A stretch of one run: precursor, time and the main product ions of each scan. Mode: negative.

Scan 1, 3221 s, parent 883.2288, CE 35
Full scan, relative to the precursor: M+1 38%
291.1443: 17.7; 325.1306: 7.8; 367.0725: 1.6; 675.1436: 10.4; 707.4855: 1.6; 797.1755: 3.0; 821.3362: 1.3; 839.1275: 100.0; 864.3439: 2.3; 865.1965: 2.5

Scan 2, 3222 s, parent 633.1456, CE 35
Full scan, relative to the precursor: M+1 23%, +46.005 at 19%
469.2462: 36.5; 572.2969: 27.8; 573.8768: 45.9; 587.2944: 34.2; 588.4250: 17.1; 589.5493: 28.4; 590.3635: 100.0; 592.0888: 30.0; 615.2927: 21.2; 616.3259: 92.1

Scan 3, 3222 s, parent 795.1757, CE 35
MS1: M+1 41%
619.2591: 7.4; 651.4410: 14.4; 693.5809: 7.2; 696.1199: 6.1; 709.4573: 11.3; 749.2787: 7.2; 750.4612: 22.2; 751.2402: 100.0; 776.4100: 9.6; 777.3947: 19.2

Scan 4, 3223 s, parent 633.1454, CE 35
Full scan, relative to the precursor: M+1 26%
469.2460: 7.9; 545.2221: 4.2; 570.2404: 5.2; 572.2203: 6.7; 573.3568: 9.2; 586.2745: 5.4; 588.5049: 11.7; 589.1534: 100.0; 614.3012: 25.2; 615.3150: 16.1

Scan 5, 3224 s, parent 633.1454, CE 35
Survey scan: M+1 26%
470.2262: 43.0; 502.0662: 26.0; 546.2485: 31.5; 560.0688: 22.6; 574.0781: 64.3; 587.4649: 34.0; 589.5472: 24.2; 590.3262: 32.9; 615.4077: 65.4; 616.2703: 100.0

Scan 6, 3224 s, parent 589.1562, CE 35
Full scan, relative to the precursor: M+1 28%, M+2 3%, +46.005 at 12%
253.0782: 100.0; 254.0686: 30.8; 267.1393: 1.7; 295.0905: 18.3; 296.1242: 6.9; 457.1075: 3.6; 458.1583: 1.9; 529.1528: 1.8; 547.1008: 9.7; 548.1605: 6.2

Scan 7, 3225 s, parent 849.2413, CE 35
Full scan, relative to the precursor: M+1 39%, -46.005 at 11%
545.1869: 3.9; 563.1157: 1.8; 653.1638: 15.7; 707.2640: 3.4; 757.3120: 1.6; 801.3304: 3.8; 804.6240: 6.3; 805.2360: 100.0; 830.6641: 1.8; 831.4077: 6.9

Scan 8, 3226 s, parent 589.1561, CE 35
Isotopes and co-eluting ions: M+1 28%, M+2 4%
253.0796: 100.0; 267.1053: 2.0; 295.0284: 16.6; 457.1369: 3.1; 529.2131: 1.3; 547.1025: 12.3

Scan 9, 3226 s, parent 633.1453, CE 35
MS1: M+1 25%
470.2250: 33.4; 573.3411: 49.7; 574.4449: 23.2; 589.2983: 32.5; 590.2409: 48.2; 592.5196: 21.7; 597.1727: 16.8; 605.3221: 32.9; 615.2711: 100.0; 616.3121: 72.3

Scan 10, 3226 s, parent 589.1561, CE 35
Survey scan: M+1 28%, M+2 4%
237.1842: 1.0; 253.1188: 100.0; 254.1116: 5.4; 267.1215: 1.7; 295.0706: 17.7; 296.1152: 1.2; 457.0248: 4.2; 529.1991: 1.6; 547.1423: 10.9; 548.0800: 1.2

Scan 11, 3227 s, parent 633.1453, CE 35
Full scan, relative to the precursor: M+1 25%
265.1892: 2.1; 284.1155: 26.2; 299.1725: 100.0; 341.0429: 6.7; 473.1702: 2.5; 491.2935: 2.1; 503.2047: 3.5; 575.2094: 16.9; 593.2670: 27.7; 617.3400: 5.9

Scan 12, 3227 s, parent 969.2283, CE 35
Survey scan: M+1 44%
367.2239: 34.8; 681.8599: 16.7; 807.2874: 29.1; 831.7018: 28.9; 881.1262: 31.4; 883.2585: 22.2; 924.7809: 100.0; 950.9197: 93.9; 951.6310: 22.4; 954.2158: 15.5

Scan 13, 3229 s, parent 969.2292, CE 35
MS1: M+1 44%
410.8840: 34.8; 498.5078: 56.3; 589.5770: 27.9; 629.8161: 44.9; 792.7258: 49.6; 880.9072: 33.9; 883.4412: 27.2; 925.0989: 51.5; 950.3943: 53.6; 951.2742: 100.0

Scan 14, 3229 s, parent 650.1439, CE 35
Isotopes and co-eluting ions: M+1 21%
313.1689: 12.1; 314.2252: 6.4; 473.3379: 100.0; 474.3583: 31.7; 587.6323: 9.5; 590.1938: 9.0; 605.4504: 5.2; 607.8455: 7.1; 631.2833: 22.9; 632.2289: 11.2

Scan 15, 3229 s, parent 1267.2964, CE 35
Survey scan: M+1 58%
993.3221: 37.6; 1087.3428: 32.0; 1106.8755: 33.7; 1181.4443: 47.3; 1216.2638: 47.9; 1222.5076: 100.0; 1223.1605: 46.9; 1237.2424: 27.6; 1248.0616: 93.6; 1249.1653: 34.4

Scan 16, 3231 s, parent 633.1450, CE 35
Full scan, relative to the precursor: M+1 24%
284.1351: 18.6; 285.1021: 1.6; 299.1484: 100.0; 341.1019: 6.1; 503.0839: 3.4; 574.7065: 3.2; 575.3622: 7.9; 587.6878: 1.7; 593.2002: 16.1; 617.3236: 2.7

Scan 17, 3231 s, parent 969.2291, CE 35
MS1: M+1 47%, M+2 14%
367.4296: 32.3; 545.0621: 45.0; 805.5109: 40.9; 881.2286: 79.1; 890.5248: 42.8; 906.3664: 29.9; 925.0471: 82.4; 932.4672: 25.4; 946.7336: 71.8; 951.3364: 100.0

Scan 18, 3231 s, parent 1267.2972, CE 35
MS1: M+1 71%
672.6166: 75.0; 1006.7933: 43.7; 1106.5625: 63.6; 1115.3182: 66.1; 1136.8918: 43.6; 1146.6212: 41.1; 1222.1832: 56.0; 1222.9965: 51.0; 1248.7039: 67.6; 1249.6147: 100.0

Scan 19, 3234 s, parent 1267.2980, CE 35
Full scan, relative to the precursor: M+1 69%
589.2316: 46.4; 723.1382: 52.7; 1006.2498: 43.8; 1106.0100: 49.1; 1139.9331: 44.1; 1218.6555: 48.4; 1222.5104: 79.0; 1234.3749: 52.3; 1248.3936: 100.0; 1249.7500: 88.2

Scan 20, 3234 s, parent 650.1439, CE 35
455.3174: 3.8; 473.3022: 100.0; 474.4177: 27.6; 491.3171: 2.9; 587.3148: 7.5; 588.3691: 2.9; 589.3477: 3.9; 606.1595: 3.8; 631.2805: 13.4; 632.1532: 8.7

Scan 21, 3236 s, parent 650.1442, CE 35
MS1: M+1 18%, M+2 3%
313.0233: 3.3; 314.1787: 5.2; 473.2611: 100.0; 474.3542: 26.9; 587.4474: 8.4; 588.3265: 3.6; 589.3276: 3.8; 590.1544: 3.3; 631.3817: 13.7; 632.3363: 7.8

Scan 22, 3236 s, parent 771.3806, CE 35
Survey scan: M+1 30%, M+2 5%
563.3024: 1.4; 595.2206: 1.2; 685.2706: 1.0; 727.3664: 100.0; 753.3569: 1.1

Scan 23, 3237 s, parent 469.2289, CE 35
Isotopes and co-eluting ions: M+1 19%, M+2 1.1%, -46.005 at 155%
325.1790: 1.7; 423.2884: 100.0

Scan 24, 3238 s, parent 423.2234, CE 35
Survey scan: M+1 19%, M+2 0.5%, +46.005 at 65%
148.9166: 1.0; 158.9406: 1.2; 161.0300: 10.9; 162.0276: 2.1; 233.0475: 2.7; 291.2166: 100.0; 292.2144: 33.2; 293.0990: 2.1

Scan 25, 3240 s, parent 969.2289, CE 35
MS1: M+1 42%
292.0444: 28.6; 625.2845: 44.9; 631.5477: 100.0; 642.1230: 34.2; 793.4466: 27.6; 853.7133: 28.1; 874.6660: 37.9; 924.5746: 45.8; 926.4344: 36.8; 952.6719: 97.2

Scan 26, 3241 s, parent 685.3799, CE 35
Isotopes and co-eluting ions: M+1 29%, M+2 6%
343.2595: 1.1; 477.3306: 14.0; 487.4161: 1.0; 505.4117: 3.5; 521.4161: 1.5; 523.3033: 100.0; 640.8547: 2.7; 667.3809: 2.1

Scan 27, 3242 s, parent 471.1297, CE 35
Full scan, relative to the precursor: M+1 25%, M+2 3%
144.9878: 5.3; 163.0789: 50.1; 221.0998: 2.4; 289.1387: 1.9; 307.1809: 100.0; 325.1642: 23.5; 424.3708: 6.6; 425.2635: 8.1; 427.1610: 73.3; 453.4546: 2.0

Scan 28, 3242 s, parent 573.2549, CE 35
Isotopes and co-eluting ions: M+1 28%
191.1071: 2.1; 455.3453: 3.5; 487.1856: 3.0; 512.2572: 2.2; 513.3127: 15.3; 527.1865: 5.2; 529.1251: 100.0; 537.2185: 10.3; 544.9988: 2.6; 555.2588: 25.8

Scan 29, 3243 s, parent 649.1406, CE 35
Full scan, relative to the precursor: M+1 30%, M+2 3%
313.1375: 16.7; 473.2869: 55.5; 587.5020: 6.8; 588.2983: 10.1; 589.2658: 10.6; 605.2007: 100.0; 606.4003: 9.2; 607.1606: 6.7; 630.2845: 6.7; 631.2759: 19.0

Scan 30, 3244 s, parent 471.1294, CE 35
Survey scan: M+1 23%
145.1153: 4.7; 163.0794: 50.0; 221.0936: 3.9; 289.2179: 2.7; 307.1115: 100.0; 325.1715: 26.5; 424.3929: 3.7; 425.3468: 6.1; 427.2542: 72.2; 453.2273: 2.5

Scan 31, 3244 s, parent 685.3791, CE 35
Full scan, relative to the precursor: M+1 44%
343.2516: 1.5; 477.4063: 14.2; 505.4849: 3.5; 521.4786: 1.5; 522.5104: 6.7; 523.3858: 100.0; 640.7542: 1.6; 667.3286: 3.1

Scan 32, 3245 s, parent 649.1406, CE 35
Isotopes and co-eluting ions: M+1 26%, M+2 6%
313.1738: 10.3; 473.3363: 27.4; 587.4675: 7.1; 588.2872: 9.7; 589.2070: 7.8; 605.1849: 100.0; 606.3215: 6.4; 607.2231: 5.6; 630.2700: 7.4; 631.3350: 11.8

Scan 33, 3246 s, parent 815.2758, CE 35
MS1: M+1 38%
343.2265: 14.1; 507.2894: 100.0; 545.2628: 6.8; 549.1940: 47.1; 573.3491: 5.0; 587.2590: 18.3; 591.2553: 16.7; 615.1663: 3.5; 633.2963: 7.0; 651.1356: 7.5

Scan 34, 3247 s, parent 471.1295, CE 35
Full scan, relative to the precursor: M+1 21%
145.0330: 4.2; 162.9677: 49.0; 220.9452: 6.3; 289.1516: 2.2; 307.1655: 100.0; 325.1844: 20.1; 425.1890: 3.2; 427.2928: 69.1; 452.2791: 1.4; 453.2404: 3.3

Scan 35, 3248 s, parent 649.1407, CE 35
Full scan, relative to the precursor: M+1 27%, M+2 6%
313.1140: 20.3; 473.3563: 21.1; 588.1666: 10.2; 589.2225: 12.8; 604.5920: 19.1; 605.2101: 100.0; 606.1127: 7.3; 607.0678: 9.4; 630.2125: 7.5; 631.2693: 14.8

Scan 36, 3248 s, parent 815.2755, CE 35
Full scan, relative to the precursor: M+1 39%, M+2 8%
343.1208: 12.6; 507.2631: 100.0; 545.2560: 4.9; 549.1212: 54.7; 573.1549: 4.8; 587.2502: 15.2; 591.1761: 13.4; 615.3591: 4.9; 633.3216: 6.5; 651.1973: 8.3

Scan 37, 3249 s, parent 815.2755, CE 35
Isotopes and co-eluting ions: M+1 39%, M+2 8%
343.1268: 22.2; 344.1185: 8.0; 507.1772: 100.0; 508.2731: 97.0; 549.1573: 56.0; 550.2455: 49.9; 587.2333: 12.4; 588.2255: 13.8; 591.2125: 7.9; 592.2777: 16.5

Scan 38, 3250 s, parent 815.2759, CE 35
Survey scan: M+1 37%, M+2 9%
283.2122: 4.7; 343.1638: 13.9; 489.1432: 4.4; 507.2586: 100.0; 549.2552: 47.4; 573.1769: 4.8; 587.2598: 11.6; 591.2722: 12.6; 633.1656: 5.6; 651.1854: 5.8

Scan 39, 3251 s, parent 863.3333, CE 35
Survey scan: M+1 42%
269.0572: 40.9; 317.1142: 5.3; 431.1993: 3.0; 545.1443: 100.0; 563.2221: 46.8; 575.3782: 1.7; 593.4053: 16.4; 743.2571: 2.1; 803.3116: 35.4; 845.2713: 45.9

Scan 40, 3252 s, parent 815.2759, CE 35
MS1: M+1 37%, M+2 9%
343.1317: 21.0; 507.1873: 100.0; 508.2264: 78.3; 549.2448: 47.7; 550.2230: 37.9; 591.1450: 9.6; 592.2420: 12.3; 634.3927: 9.2; 651.1841: 9.8; 652.2707: 10.2

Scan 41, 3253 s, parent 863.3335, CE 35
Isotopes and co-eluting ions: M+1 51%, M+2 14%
269.1488: 42.5; 317.3102: 6.7; 431.1989: 2.6; 545.1749: 100.0; 563.2167: 53.3; 593.4079: 14.9; 803.2830: 36.7; 819.2454: 2.8; 827.3325: 2.6; 845.3121: 49.4

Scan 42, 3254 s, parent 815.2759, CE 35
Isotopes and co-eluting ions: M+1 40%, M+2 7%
343.1583: 16.6; 344.1564: 10.7; 507.1693: 100.0; 508.1863: 82.1; 549.1512: 36.4; 550.1683: 42.5; 591.1462: 13.1; 592.2888: 17.6; 651.3005: 9.2; 652.1143: 10.1

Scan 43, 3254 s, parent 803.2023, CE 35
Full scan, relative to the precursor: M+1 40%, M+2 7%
269.0842: 3.3; 563.0746: 2.7; 587.1996: 39.9; 605.2067: 20.7; 659.3674: 4.4; 716.8238: 4.5; 742.8203: 3.4; 759.2341: 100.0; 761.3752: 3.1; 785.1010: 7.7

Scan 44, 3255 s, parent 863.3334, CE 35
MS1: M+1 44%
269.0602: 39.6; 317.3519: 7.6; 545.1648: 100.0; 563.2115: 52.0; 593.3759: 14.6; 743.3658: 2.0; 803.2848: 33.6; 819.4034: 1.8; 827.3917: 2.3; 845.2136: 47.2

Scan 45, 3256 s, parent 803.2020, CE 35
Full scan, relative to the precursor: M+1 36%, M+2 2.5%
269.0159: 5.7; 563.2979: 3.0; 587.2886: 54.5; 605.2737: 25.0; 627.4764: 4.4; 659.3226: 13.0; 729.2039: 4.1; 759.2004: 100.0; 761.1771: 3.9; 785.0817: 8.8

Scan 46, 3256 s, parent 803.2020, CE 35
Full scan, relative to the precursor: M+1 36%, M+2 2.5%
269.0308: 2.5; 545.1412: 2.5; 587.2118: 6.4; 588.2390: 5.8; 605.2161: 2.7; 606.3236: 4.0; 660.3278: 2.6; 761.2411: 100.0; 763.2946: 3.2; 787.4005: 4.1

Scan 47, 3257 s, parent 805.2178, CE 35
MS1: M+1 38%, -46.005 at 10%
268.9872: 1.2; 587.1917: 4.1; 588.1479: 3.6; 605.1915: 2.6; 606.2043: 3.3; 660.4597: 1.9; 741.3808: 1.3; 744.9836: 1.4; 761.1890: 100.0; 787.1762: 2.4

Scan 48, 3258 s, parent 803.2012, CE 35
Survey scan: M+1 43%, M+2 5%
545.0933: 4.7; 563.1950: 17.7; 587.1963: 50.5; 605.3156: 39.8; 659.3947: 15.8; 701.3679: 8.3; 759.1942: 100.0; 761.2114: 4.5; 784.4972: 4.2; 785.3588: 7.3

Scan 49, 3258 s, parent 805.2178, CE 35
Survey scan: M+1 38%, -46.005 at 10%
269.1187: 2.7; 607.3057: 2.7; 629.5805: 2.7; 630.4880: 2.4; 761.2990: 14.1; 762.1904: 100.0; 762.9136: 3.3; 774.4753: 3.0; 787.4146: 2.7; 788.1763: 3.6

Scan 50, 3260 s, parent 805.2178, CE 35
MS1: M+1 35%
587.1408: 1.5; 588.0623: 1.6; 605.1762: 1.4; 606.2791: 1.3; 761.2025: 100.0

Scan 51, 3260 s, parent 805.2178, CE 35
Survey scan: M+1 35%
587.2444: 3.7; 588.0679: 3.6; 629.9103: 5.8; 643.1339: 4.9; 761.6860: 54.0; 762.3569: 100.0; 773.2740: 3.9; 784.3059: 3.2; 787.2900: 5.1; 788.2906: 11.5

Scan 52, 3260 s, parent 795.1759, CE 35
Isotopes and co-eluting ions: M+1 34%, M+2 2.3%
619.5372: 1.9; 651.3257: 5.5; 706.9151: 2.1; 708.5369: 2.8; 721.2194: 2.1; 733.3900: 3.2; 750.4089: 11.1; 751.1808: 100.0; 776.5826: 5.7; 777.4108: 5.9

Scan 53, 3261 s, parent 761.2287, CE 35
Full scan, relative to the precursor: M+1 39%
269.1693: 6.5; 473.1728: 1.5; 491.2961: 1.3; 587.1645: 100.0; 588.1774: 3.3; 605.1580: 36.7; 606.1937: 1.1; 701.2739: 1.6; 719.2867: 1.2; 743.3582: 1.5

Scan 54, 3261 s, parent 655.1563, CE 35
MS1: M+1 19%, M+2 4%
284.0524: 8.7; 285.1477: 26.6; 286.1019: 17.6; 287.0810: 8.4; 299.1510: 48.8; 300.1456: 46.6; 301.1876: 28.6; 353.1718: 81.1; 354.1500: 100.0; 355.2070: 62.6

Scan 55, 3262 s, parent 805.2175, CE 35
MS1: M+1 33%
384.8959: 3.6; 587.2217: 4.6; 606.0726: 3.7; 629.3470: 5.1; 716.4385: 4.3; 760.5546: 6.2; 761.6081: 15.9; 762.3203: 100.0; 783.9802: 5.0; 787.8205: 10.9

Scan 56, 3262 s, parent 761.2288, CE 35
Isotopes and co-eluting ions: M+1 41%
269.1871: 6.0; 473.2158: 1.4; 491.1891: 1.1; 587.1518: 100.0; 588.3098: 2.1; 605.1400: 36.6; 606.1812: 1.5; 701.2056: 1.1; 719.3640: 1.8; 743.1827: 1.4

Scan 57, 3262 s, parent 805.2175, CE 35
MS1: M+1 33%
625.3585: 3.2; 631.2614: 5.7; 661.2288: 11.4; 717.3367: 5.0; 739.0168: 3.2; 747.4639: 3.5; 759.3916: 5.6; 763.1373: 100.0; 774.4572: 4.0; 789.2811: 17.6

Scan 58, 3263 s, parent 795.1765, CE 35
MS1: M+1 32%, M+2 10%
475.4263: 3.6; 545.1154: 4.3; 619.4004: 4.4; 651.4650: 17.4; 657.1730: 4.4; 709.4186: 4.7; 733.5010: 6.0; 734.5486: 3.9; 751.0415: 100.0; 777.3087: 8.6

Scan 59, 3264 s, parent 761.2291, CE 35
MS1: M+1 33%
269.1672: 5.8; 473.2567: 1.3; 587.1766: 100.0; 605.1416: 37.1; 701.3138: 1.0; 719.2697: 2.1; 743.1945: 1.2

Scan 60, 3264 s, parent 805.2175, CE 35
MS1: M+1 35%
589.2225: 4.0; 630.4055: 5.8; 631.3199: 2.4; 643.2171: 2.9; 661.1426: 4.8; 759.0750: 5.1; 761.4035: 5.2; 763.1272: 100.0; 788.2748: 5.6; 789.1329: 7.8

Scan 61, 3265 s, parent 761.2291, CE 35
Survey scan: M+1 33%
269.1296: 8.5; 270.1543: 2.9; 474.1783: 1.2; 492.2638: 1.1; 587.1920: 65.2; 588.2226: 100.0; 605.1705: 28.5; 606.3082: 38.7; 720.2853: 1.9; 744.2932: 1.6

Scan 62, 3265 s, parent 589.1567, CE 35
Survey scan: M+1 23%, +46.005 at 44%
253.1381: 54.5; 269.0754: 23.4; 270.0517: 29.0; 271.1475: 8.2; 295.1107: 9.5; 529.1851: 100.0; 545.1668: 17.0; 546.4161: 33.7; 547.2561: 77.0; 571.3409: 7.9

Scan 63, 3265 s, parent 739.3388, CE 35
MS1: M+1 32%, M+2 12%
545.1631: 3.2; 563.0339: 1.5; 631.0735: 1.6; 653.1807: 1.4; 695.3870: 100.0; 721.3068: 1.3

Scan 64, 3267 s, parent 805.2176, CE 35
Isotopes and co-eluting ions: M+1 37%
589.2437: 2.2; 661.4188: 8.5; 731.1126: 4.2; 734.6974: 2.3; 747.6810: 2.5; 761.1075: 3.6; 762.5308: 14.6; 763.2526: 100.0; 788.7892: 3.2; 789.3903: 4.7

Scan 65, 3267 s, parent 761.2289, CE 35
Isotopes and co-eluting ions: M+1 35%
269.1094: 8.0; 270.1847: 3.3; 473.2932: 1.6; 474.2355: 1.6; 587.2365: 81.7; 588.2277: 100.0; 605.2233: 27.0; 606.1719: 39.3; 702.1984: 1.5; 720.3508: 2.0

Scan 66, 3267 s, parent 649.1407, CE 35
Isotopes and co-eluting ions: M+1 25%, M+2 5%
313.2208: 29.4; 473.3478: 88.1; 474.3352: 44.4; 482.0274: 32.6; 500.1577: 82.8; 588.1206: 29.1; 605.1973: 37.6; 606.1859: 35.3; 631.2979: 100.0; 632.3088: 80.0

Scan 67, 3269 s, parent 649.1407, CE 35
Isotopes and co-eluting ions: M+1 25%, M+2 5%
314.2324: 22.9; 473.3343: 35.0; 500.2885: 72.4; 517.8437: 19.6; 587.9316: 22.1; 589.9230: 28.9; 606.1279: 48.1; 608.2022: 20.0; 631.2709: 100.0; 632.4166: 58.9

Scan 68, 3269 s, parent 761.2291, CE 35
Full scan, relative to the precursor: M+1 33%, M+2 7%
269.0786: 5.8; 270.1332: 3.7; 473.2341: 1.3; 474.2818: 1.8; 587.1706: 51.1; 588.1918: 100.0; 605.1876: 19.8; 606.1826: 39.2; 702.2787: 1.3; 720.2394: 2.5

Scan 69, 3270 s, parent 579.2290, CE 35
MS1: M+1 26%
284.9794: 2.2; 497.9480: 2.0; 532.2578: 1.9; 533.2022: 1.7; 535.2671: 100.0; 561.4200: 1.3

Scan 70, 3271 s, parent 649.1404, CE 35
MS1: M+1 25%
473.4523: 100.0; 474.5381: 54.8; 500.3239: 59.2; 532.2425: 58.2; 589.2651: 87.7; 602.8591: 59.3; 604.3133: 48.2; 605.2992: 60.8; 631.2194: 90.3; 632.3918: 81.4

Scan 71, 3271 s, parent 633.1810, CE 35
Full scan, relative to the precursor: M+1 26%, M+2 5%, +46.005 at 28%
269.0825: 2.5; 545.2199: 100.0; 563.1733: 4.5

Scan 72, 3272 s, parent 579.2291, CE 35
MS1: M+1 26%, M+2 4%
285.1691: 2.4; 532.1043: 1.6; 533.3183: 1.3; 535.3277: 100.0

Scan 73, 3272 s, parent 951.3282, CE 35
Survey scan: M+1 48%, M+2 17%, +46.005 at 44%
283.8524: 14.0; 295.0482: 8.1; 299.1252: 17.7; 354.9392: 8.2; 397.2156: 9.6; 427.2352: 6.4; 433.1415: 100.0; 775.1984: 5.8; 907.1030: 5.9; 928.9016: 7.7

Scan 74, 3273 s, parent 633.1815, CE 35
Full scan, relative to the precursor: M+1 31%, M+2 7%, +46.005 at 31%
269.1220: 2.4; 545.2156: 100.0; 563.2023: 4.8

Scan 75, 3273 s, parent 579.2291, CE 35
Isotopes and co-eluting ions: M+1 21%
285.1301: 1.8; 535.2158: 100.0; 561.3268: 1.2

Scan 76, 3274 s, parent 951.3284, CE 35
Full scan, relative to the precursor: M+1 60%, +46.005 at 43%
299.0681: 5.7; 355.2468: 10.0; 397.2328: 7.0; 427.0689: 5.8; 433.2284: 100.0; 587.9570: 3.4; 775.3857: 9.3; 907.0732: 4.2; 932.9724: 5.4; 933.7512: 3.2

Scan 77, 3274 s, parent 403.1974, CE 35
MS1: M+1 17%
161.0244: 2.1; 241.1907: 14.4; 249.0415: 100.0; 375.2643: 1.5; 385.0837: 2.4

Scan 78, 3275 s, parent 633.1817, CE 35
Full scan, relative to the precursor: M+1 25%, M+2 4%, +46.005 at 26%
269.2249: 2.4; 545.1791: 100.0; 563.2654: 4.5

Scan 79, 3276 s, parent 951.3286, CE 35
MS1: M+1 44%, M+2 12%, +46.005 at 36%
284.0924: 9.6; 299.1752: 18.6; 354.9695: 7.6; 397.1918: 6.6; 433.2025: 100.0; 589.1047: 4.8; 605.9272: 5.7; 775.2730: 4.3; 817.2034: 5.5; 933.1912: 7.9

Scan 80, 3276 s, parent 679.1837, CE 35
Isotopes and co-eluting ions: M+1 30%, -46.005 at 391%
399.2293: 1.9; 503.2407: 24.3; 515.1481: 2.1; 587.1489: 1.8; 617.3365: 3.0; 619.1517: 2.1; 635.1248: 100.0; 646.4263: 2.5; 660.3101: 3.0; 661.3984: 5.1

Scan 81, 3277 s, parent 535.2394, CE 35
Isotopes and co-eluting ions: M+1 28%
174.9828: 11.2; 317.2531: 41.3; 413.3246: 16.5; 417.3745: 12.8; 431.3073: 100.0; 449.3080: 10.5; 475.2947: 83.4; 491.0959: 7.3; 493.4044: 54.3; 517.3605: 55.2

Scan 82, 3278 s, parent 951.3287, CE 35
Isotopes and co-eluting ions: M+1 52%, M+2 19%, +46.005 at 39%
295.0542: 10.1; 299.1554: 22.6; 355.2289: 16.9; 356.0204: 5.0; 397.2356: 12.8; 398.0530: 11.8; 399.2391: 6.0; 433.2025: 72.8; 434.1660: 100.0; 457.0994: 7.0

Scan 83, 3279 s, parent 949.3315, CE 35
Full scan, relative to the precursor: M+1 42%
269.0717: 8.2; 545.3320: 11.8; 587.2733: 100.0; 605.1215: 69.4; 845.4280: 5.8; 887.6286: 7.4; 889.2512: 35.0; 905.1607: 12.2; 931.2494: 67.2; 933.9282: 5.1

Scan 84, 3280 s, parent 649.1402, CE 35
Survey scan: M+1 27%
313.2523: 6.7; 588.2668: 5.6; 589.2101: 4.0; 603.4501: 3.1; 604.4821: 22.3; 605.1974: 100.0; 606.2785: 8.8; 607.3535: 3.3; 630.2884: 4.7; 631.2908: 5.3

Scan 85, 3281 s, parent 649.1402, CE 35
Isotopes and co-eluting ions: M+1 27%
457.4167: 4.8; 475.3176: 100.0; 589.2562: 5.1; 590.2039: 1.0; 591.3793: 5.3; 606.4504: 2.6; 607.4102: 2.0; 632.4122: 2.1; 633.2957: 14.6

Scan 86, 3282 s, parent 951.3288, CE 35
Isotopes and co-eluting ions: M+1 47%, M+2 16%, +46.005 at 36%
295.1982: 8.3; 299.0374: 26.6; 300.0068: 11.1; 355.1492: 14.0; 356.0538: 9.0; 397.1348: 18.7; 398.1718: 9.7; 433.1544: 90.3; 434.1849: 100.0; 776.3373: 6.0

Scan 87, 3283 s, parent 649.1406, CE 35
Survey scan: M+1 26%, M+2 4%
313.1839: 15.4; 481.1964: 4.4; 588.2977: 5.7; 589.2769: 9.0; 603.1358: 5.2; 604.3735: 35.3; 605.2079: 100.0; 606.2450: 5.0; 630.3611: 10.4; 631.2959: 8.1

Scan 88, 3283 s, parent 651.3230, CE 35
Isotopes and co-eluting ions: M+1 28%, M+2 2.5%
457.4490: 5.6; 475.3569: 100.0; 589.4352: 5.7; 591.3470: 7.1; 607.1758: 6.4; 632.7328: 2.2; 633.3441: 13.6

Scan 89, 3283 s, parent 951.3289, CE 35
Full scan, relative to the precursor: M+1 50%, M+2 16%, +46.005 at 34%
284.1390: 7.8; 295.1223: 8.6; 299.2010: 27.2; 300.1386: 6.3; 397.1895: 13.4; 398.2783: 6.9; 427.2475: 7.4; 433.2455: 85.3; 434.3137: 100.0; 908.2919: 7.4

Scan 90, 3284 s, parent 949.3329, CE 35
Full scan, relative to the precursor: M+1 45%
269.0721: 13.3; 563.3440: 12.5; 587.2130: 100.0; 589.2780: 12.7; 605.1232: 31.0; 770.0561: 15.1; 889.2626: 64.1; 894.6085: 12.7; 905.3065: 59.1; 931.4513: 43.6

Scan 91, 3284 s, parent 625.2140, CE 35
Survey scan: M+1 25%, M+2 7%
181.1346: 4.5; 225.0614: 8.3; 285.1598: 5.1; 323.2527: 3.9; 373.2431: 3.2; 399.2446: 100.0; 417.1822: 11.7; 581.1657: 49.9; 606.6827: 3.4; 607.3176: 11.4

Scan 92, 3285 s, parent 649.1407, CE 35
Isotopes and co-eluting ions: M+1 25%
313.1188: 8.2; 561.1501: 3.8; 588.3116: 10.6; 589.0906: 6.4; 604.2208: 28.5; 605.2158: 100.0; 606.1218: 8.8; 613.2173: 4.3; 630.2726: 9.3; 631.2734: 11.7

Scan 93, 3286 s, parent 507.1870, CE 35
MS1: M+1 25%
155.1610: 10.4; 163.0865: 75.6; 199.0738: 100.0; 222.9718: 11.3; 241.1373: 44.6; 253.0949: 11.6; 279.3119: 22.7; 283.1332: 62.4; 343.0800: 82.8; 345.3150: 8.8

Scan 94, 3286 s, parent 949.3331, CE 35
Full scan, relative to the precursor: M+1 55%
563.1440: 16.4; 587.2858: 67.7; 605.2757: 100.0; 750.4200: 20.5; 799.5210: 21.8; 847.2563: 17.4; 889.2761: 34.6; 905.4657: 67.1; 926.8445: 16.6; 931.3178: 35.6

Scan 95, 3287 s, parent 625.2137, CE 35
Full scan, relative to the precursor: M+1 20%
285.1539: 12.4; 300.1309: 9.0; 323.2026: 12.7; 324.1699: 14.0; 325.1991: 11.7; 399.1551: 100.0; 417.1774: 14.6; 449.2914: 8.2; 581.3088: 45.3; 607.1855: 17.5

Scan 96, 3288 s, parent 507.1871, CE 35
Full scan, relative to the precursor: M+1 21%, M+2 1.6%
155.0747: 19.5; 163.0000: 83.3; 199.1427: 100.0; 241.0839: 45.9; 252.9998: 14.0; 255.1622: 6.6; 279.3258: 9.1; 283.1896: 46.6; 343.1343: 80.9; 461.1062: 5.1

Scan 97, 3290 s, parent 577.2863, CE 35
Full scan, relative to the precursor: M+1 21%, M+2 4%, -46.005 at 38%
531.2846: 100.0

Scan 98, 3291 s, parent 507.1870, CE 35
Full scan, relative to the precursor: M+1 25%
155.1753: 14.0; 163.0554: 78.0; 199.1665: 100.0; 223.0744: 6.5; 241.0944: 46.3; 253.1419: 11.4; 255.1564: 6.7; 279.2256: 6.2; 283.1658: 49.4; 343.2286: 79.0

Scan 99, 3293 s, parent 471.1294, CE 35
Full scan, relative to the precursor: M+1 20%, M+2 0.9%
145.0725: 3.8; 163.0984: 51.4; 289.2407: 3.3; 307.1295: 100.0; 325.2779: 2.5; 339.1536: 1.7; 369.2003: 2.1; 427.2484: 58.6; 435.3879: 2.5; 453.2644: 1.5

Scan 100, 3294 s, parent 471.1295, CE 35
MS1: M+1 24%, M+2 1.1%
145.0914: 5.3; 163.0086: 57.8; 289.1801: 2.7; 307.1560: 100.0; 325.1541: 2.5; 427.1877: 52.9

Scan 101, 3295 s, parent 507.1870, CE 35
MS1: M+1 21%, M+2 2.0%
163.0039: 80.5; 164.0883: 30.7; 199.0586: 100.0; 200.1245: 39.5; 241.0785: 34.8; 242.0547: 21.4; 283.0614: 42.5; 284.1211: 26.1; 343.1080: 64.6; 344.1720: 55.8

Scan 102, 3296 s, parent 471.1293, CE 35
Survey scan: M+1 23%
145.0050: 3.6; 163.0014: 54.5; 289.1575: 2.3; 307.0876: 100.0; 325.1862: 4.0; 369.0839: 1.6; 427.1801: 52.4

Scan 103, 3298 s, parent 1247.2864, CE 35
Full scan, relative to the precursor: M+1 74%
418.2619: 12.8; 605.3838: 17.4; 629.0785: 12.6; 683.6117: 9.6; 815.2760: 12.4; 1085.5995: 9.0; 1098.3225: 26.4; 1203.1428: 100.0; 1228.4629: 75.0; 1229.2158: 34.8

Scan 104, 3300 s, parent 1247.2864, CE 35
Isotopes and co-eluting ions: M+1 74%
684.2638: 9.1; 738.6302: 8.9; 853.2769: 14.7; 1051.1682: 9.5; 1071.6112: 7.8; 1072.8394: 11.3; 1162.4039: 8.8; 1203.3821: 49.1; 1204.3047: 100.0; 1230.2549: 14.7

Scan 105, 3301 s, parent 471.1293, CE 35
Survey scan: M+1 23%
145.0502: 5.6; 163.0100: 69.6; 164.1503: 18.1; 290.1531: 1.4; 307.1135: 100.0; 308.1722: 51.2; 325.1600: 2.3; 326.2440: 1.8; 427.2633: 44.1; 428.1749: 41.1

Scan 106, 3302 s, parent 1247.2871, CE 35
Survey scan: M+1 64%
926.2782: 3.4; 977.6530: 2.2; 1052.5372: 2.2; 1100.3237: 3.2; 1142.8154: 2.2; 1155.3414: 2.2; 1161.2946: 4.7; 1203.1376: 100.0; 1228.4891: 4.8; 1229.2980: 4.9

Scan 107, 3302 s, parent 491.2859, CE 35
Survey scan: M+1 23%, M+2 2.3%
431.3694: 89.7; 449.3655: 100.0

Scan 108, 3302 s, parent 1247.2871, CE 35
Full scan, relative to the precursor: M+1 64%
646.3353: 6.4; 740.1937: 4.9; 815.5110: 2.9; 816.6819: 4.0; 892.2443: 6.7; 1162.4617: 11.0; 1200.7585: 4.6; 1204.3218: 100.0; 1215.7366: 4.8; 1229.7446: 13.6

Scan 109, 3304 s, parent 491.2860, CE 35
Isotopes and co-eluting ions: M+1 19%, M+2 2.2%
431.3042: 93.0; 449.2956: 100.0

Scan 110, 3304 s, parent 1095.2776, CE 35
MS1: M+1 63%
507.3940: 29.2; 564.6101: 27.5; 757.1760: 37.1; 801.4230: 50.0; 919.0697: 100.0; 949.6298: 26.1; 965.8599: 34.6; 1053.2848: 35.7; 1076.3771: 71.8; 1077.2185: 60.4

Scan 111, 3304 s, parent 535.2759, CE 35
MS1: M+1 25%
331.2599: 1.1; 355.1202: 1.1; 372.1289: 1.0; 373.4025: 1.9; 475.3956: 10.2; 489.3666: 1.1; 491.3090: 100.0; 492.4833: 1.2; 493.4254: 9.0; 517.3562: 3.9

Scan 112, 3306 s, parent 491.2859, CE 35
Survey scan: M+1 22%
287.3432: 4.7; 431.3450: 93.3; 449.3486: 100.0

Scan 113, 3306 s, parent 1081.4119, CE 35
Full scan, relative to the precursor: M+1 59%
438.3236: 19.9; 545.5192: 22.9; 549.5267: 18.8; 587.0778: 61.1; 605.2271: 44.3; 905.5128: 100.0; 1021.2770: 21.7; 1036.5553: 32.2; 1039.0333: 27.9; 1062.9993: 46.9

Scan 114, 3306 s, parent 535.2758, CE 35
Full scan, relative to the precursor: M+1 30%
260.9323: 2.6; 289.1131: 4.2; 373.4457: 4.5; 376.2371: 2.9; 475.2891: 33.8; 491.3021: 100.0; 493.3197: 36.8; 505.1984: 3.4; 516.9286: 7.7; 517.9523: 3.0

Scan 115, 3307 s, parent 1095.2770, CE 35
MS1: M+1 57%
605.2950: 25.1; 677.1791: 33.6; 757.0983: 30.9; 765.2305: 27.8; 784.9161: 38.9; 919.3293: 68.9; 1001.2903: 33.5; 1005.6406: 48.3; 1051.0728: 100.0; 1072.7720: 25.3

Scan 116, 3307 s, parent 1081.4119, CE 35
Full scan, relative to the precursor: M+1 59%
546.4971: 16.6; 564.4058: 14.4; 587.6185: 37.7; 588.3622: 27.7; 905.3070: 53.1; 906.6040: 19.3; 1004.3257: 18.0; 1022.4442: 37.2; 1038.3015: 100.0; 1039.6206: 15.6

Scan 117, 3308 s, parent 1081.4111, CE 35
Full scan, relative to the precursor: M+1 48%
475.6909: 47.8; 527.3085: 56.7; 545.2054: 64.2; 563.2625: 49.7; 587.3524: 45.6; 605.2246: 100.0; 904.4656: 48.5; 905.5574: 81.5; 1019.5364: 40.6; 1021.5538: 61.1

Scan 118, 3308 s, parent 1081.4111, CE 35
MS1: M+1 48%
544.9282: 20.2; 587.2725: 27.2; 588.1375: 23.3; 605.2997: 16.4; 606.3242: 17.8; 905.9008: 58.6; 1038.4506: 100.0; 1063.4175: 17.2; 1064.7380: 32.9; 1065.9033: 19.9

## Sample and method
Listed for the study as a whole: Petroselinum crispum, blank sample
Mass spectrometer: LTQ-FT (Thermo Fisher Scientific)
Sample: treatment: greenhouse grown; tissue: shoot; organism: Petroselinum crispum; cultivar: Paramount
Study: LC-MS analysis of parsley
